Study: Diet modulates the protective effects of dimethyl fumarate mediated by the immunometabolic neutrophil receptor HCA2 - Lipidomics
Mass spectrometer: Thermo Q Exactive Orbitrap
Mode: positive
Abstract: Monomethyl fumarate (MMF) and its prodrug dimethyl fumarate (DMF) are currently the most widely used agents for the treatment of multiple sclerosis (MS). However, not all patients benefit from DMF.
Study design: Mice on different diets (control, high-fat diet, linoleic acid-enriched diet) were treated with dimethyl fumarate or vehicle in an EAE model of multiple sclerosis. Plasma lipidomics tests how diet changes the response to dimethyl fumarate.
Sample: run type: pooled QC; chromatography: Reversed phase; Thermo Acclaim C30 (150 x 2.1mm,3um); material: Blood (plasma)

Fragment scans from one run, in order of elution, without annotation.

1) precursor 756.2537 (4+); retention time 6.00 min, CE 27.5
strong (>30%): 309.280
medium (5-30%): 258.387 306.649 310.282 620.795 833.441 1714.880 2099.871 2505.866

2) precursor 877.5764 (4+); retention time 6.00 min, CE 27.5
strong (>30%): 309.279
medium (5-30%): 247.531 310.284 316.496 349.293 349.554 402.548 404.708 558.774

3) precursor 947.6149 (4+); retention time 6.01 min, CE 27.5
strong (>30%): 309.279
medium (5-30%): 310.281 318.921 322.774 346.888 403.947 675.986 751.131 1183.371 2165.476 2346.899

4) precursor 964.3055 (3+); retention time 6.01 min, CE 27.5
strong (>30%): 283.264 309.280
medium (5-30%): 210.201 310.283 406.463 421.800 455.698 591.370 758.168 1024.729

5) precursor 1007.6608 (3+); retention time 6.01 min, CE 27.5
strong (>30%): 283.265 309.279
medium (5-30%): 209.439 383.319 454.810 465.155

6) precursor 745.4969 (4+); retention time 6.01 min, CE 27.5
strong (>30%): 309.279
medium (5-30%): 283.266 310.284 411.371 435.658 1702.593

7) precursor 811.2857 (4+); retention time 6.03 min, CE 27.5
strong (>30%): 309.279
medium (5-30%): 310.283 1136.281 2395.424
weak (<5%): 338.738 360.927 414.405 433.774 446.859

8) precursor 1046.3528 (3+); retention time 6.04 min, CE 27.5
strong (>30%): 309.280
medium (5-30%): 310.284 1253.239
weak (<5%): 329.757

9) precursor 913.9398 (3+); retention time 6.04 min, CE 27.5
strong (>30%): 309.280
medium (5-30%): 236.742 243.123 272.746 307.263 310.285 402.321 415.263 508.796 508.862 762.944 1418.424 1533.500 1914.734 1918.626 2499.342 2500.202
weak (<5%): 203.764 240.426

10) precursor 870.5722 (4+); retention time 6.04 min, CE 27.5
strong (>30%): 309.280
medium (5-30%): 283.264 310.282 1539.409

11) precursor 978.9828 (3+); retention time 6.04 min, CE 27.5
strong (>30%): 283.263 309.280
medium (5-30%): 217.814 246.109 283.907 296.445 318.446 487.114 695.301 851.870 1698.386

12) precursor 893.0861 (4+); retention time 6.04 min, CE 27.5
strong (>30%): 309.279
medium (5-30%): 285.226 310.283 380.155 548.492 658.688 683.705 1847.630 3150.858
